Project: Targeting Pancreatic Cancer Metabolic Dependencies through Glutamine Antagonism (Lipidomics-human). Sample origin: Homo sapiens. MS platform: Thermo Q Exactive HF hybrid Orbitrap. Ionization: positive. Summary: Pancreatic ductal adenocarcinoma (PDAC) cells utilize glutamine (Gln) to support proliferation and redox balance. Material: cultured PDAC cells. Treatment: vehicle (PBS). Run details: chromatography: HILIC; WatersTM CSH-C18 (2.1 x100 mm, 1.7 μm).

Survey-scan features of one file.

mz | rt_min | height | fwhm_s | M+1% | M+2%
367.134 | 17.14 | 4.4e4 | 11 | - | -
401.049 | 17.14 | 3.6e4 | 14 | - | -
243.158 | 17.16 | 4.5e4 | 21 | 24 | -
121.472 | 17.16 | 2.4e4 | 10 | - | -
139.048 | 17.18 | 3.0e4 | 10 | - | -
77.768 | 17.23 | 2.0e4 | 35 | - | -
218.984 | 17.30 | 4.4e4 | 383 | - | -
236.952 | 17.30 | 3.5e4 | 502 | - | -
121.474 | 17.30 | 2.4e4 | 8 | - | -
199.006 | 17.32 | 2.8e4 | 440 | - | -
121.518 | 17.32 | 2.5e4 | 14 | - | -
77.746 | 17.32 | 2.0e4 | 12 | - | -
139.047 | 17.35 | 3.4e4 | 29 | - | -
212.151 | 17.35 | 3.0e4 | 71 | - | -
123.065 | 17.37 | 2.9e4 | 57 | - | -
77.746 | 17.41 | 2.2e4 | 14 | - | -
138.989 | 17.46 | 2.4e4 | 12 | - | -
77.747 | 17.46 | 2.1e4 | 6 | - | -
127.123 | 17.48 | 2.6e4 | 187 | - | -
156.983 | 17.51 | 2.2e4 | 163 | - | -
121.516 | 17.57 | 2.1e4 | 7 | - | -
121.472 | 17.62 | 2.5e4 | 8 | - | -
229.950 | 17.64 | 2.7e4 | 336 | - | -
83.086 | 17.67 | 5.1e4 | 40 | - | -
97.975 | 17.69 | 3.6e4 | 72 | - | -
138.988 | 17.69 | 3.5e4 | 48 | - | -
123.016 | 17.69 | 2.9e4 | 62 | - | -
121.516 | 17.69 | 2.3e4 | 11 | - | -
133.097 | 17.74 | 6.6e4 | 25 | - | -
121.515 | 17.74 | 2.5e4 | 14 | - | -
116.071 | 17.81 | 1.1e5 | 25 | - | -
77.767 | 17.81 | 2.1e4 | 15 | - | -
77.745 | 17.87 | 2.2e4 | 12 | - | -
121.472 | 17.90 | 2.4e4 | 24 | - | -
101.116 | 17.94 | 5.2e4 | 41 | - | -
121.474 | 18.01 | 2.6e4 | 11 | - | -
98.995 | 18.06 | 5.2e4 | 731 | - | -
121.518 | 18.06 | 2.7e4 | 11 | - | -
144.951 | 18.06 | 2.0e4 | 68 | - | -
162.009 | 18.08 | 2.9e4 | 18 | - | -
199.075 | 18.08 | 2.3e4 | 65 | - | -
121.474 | 18.13 | 2.5e4 | 5 | - | -
77.769 | 18.13 | 2.3e4 | 10 | - | -
77.746 | 18.15 | 2.3e4 | 18 | - | -
77.746 | 18.24 | 2.2e4 | 8 | - | -
195.926 | 18.29 | 3.0e4 | 511 | - | -
181.031 | 18.34 | 4.7e4 | 509 | - | -
139.048 | 18.34 | 3.3e4 | 62 | - | -
212.152 | 18.34 | 3.0e4 | 62 | - | -
121.518 | 18.34 | 2.7e4 | 21 | - | -
77.768 | 18.38 | 2.3e4 | 11 | - | -
121.473 | 18.41 | 2.3e4 | 10 | - | -
123.594 | 18.45 | 5.1e4 | 21 | - | -
77.770 | 18.45 | 2.1e4 | 8 | - | -
206.934 | 18.59 | 3.4e4 | 367 | - | -
121.475 | 18.59 | 2.6e4 | 8 | - | -
121.519 | 18.59 | 2.1e4 | 11 | - | -
231.983 | 18.61 | 2.5e4 | 480 | - | -
98.010 | 18.64 | 3.5e4 | 58 | - | -
77.768 | 18.66 | 2.1e4 | 10 | - | -
195.974 | 18.68 | 8.9e4 | 555 | - | -
121.517 | 18.68 | 2.8e4 | 18 | - | -
337.878 | 18.71 | 2.4e4 | 249 | - | -
77.746 | 18.71 | 2.1e4 | 22 | - | -
245.927 | 18.75 | 3.7e4 | 484 | - | -
121.473 | 18.82 | 2.6e4 | 17 | - | -
138.988 | 18.84 | 3.1e4 | 41 | - | -
156.983 | 18.84 | 2.4e4 | 331 | - | -
77.768 | 18.84 | 2.4e4 | 12 | - | -
97.974 | 18.87 | 3.4e4 | 32 | - | -
212.039 | 18.87 | 2.8e4 | 51 | - | -
121.474 | 18.94 | 2.7e4 | 10 | - | -
263.910 | 18.96 | 2.6e4 | 543 | - | -
77.768 | 18.96 | 2.1e4 | 11 | - | -
77.769 | 19.03 | 2.2e4 | 10 | - | -
121.474 | 19.05 | 2.4e4 | 18 | - | -
173.993 | 19.12 | 3.4e4 | 492 | - | -
98.010 | 19.12 | 3.2e4 | 14 | - | -
121.518 | 19.14 | 2.6e4 | 29 | - | -
98.009 | 19.21 | 3.5e4 | 30 | - | -
139.047 | 19.21 | 3.1e4 | 30 | - | -
77.770 | 19.26 | 2.1e4 | 15 | - | -
257.932 | 19.33 | 1.3e5 | 19 | - | -
226.086 | 19.33 | 5.3e4 | 22 | - | -
77.747 | 19.33 | 2.0e4 | 10 | - | -
129.102 | 19.37 | 2.4e4 | 29 | - | -
191.103 | 19.40 | 3.9e4 | 22 | - | -
88.088 | 19.40 | 2.8e4 | 33 | - | -
121.520 | 19.42 | 2.2e4 | 14 | - | -
123.066 | 19.44 | 2.5e4 | 12 | - | -
199.117 | 19.44 | 2.5e4 | 22 | - | -
234.100 | 19.44 | 2.5e4 | 23 | - | -
131.090 | 19.44 | 2.1e4 | 19 | - | -
212.040 | 19.47 | 2.9e4 | 17 | - | -
130.098 | 19.49 | 2.3e4 | 36 | - | -
98.009 | 19.51 | 3.4e4 | 11 | - | -
212.150 | 19.51 | 3.1e4 | 48 | - | -
121.473 | 19.51 | 2.6e4 | 15 | - | -
77.768 | 19.51 | 2.4e4 | 21 | - | -
77.746 | 19.51 | 2.1e4 | 15 | - | -
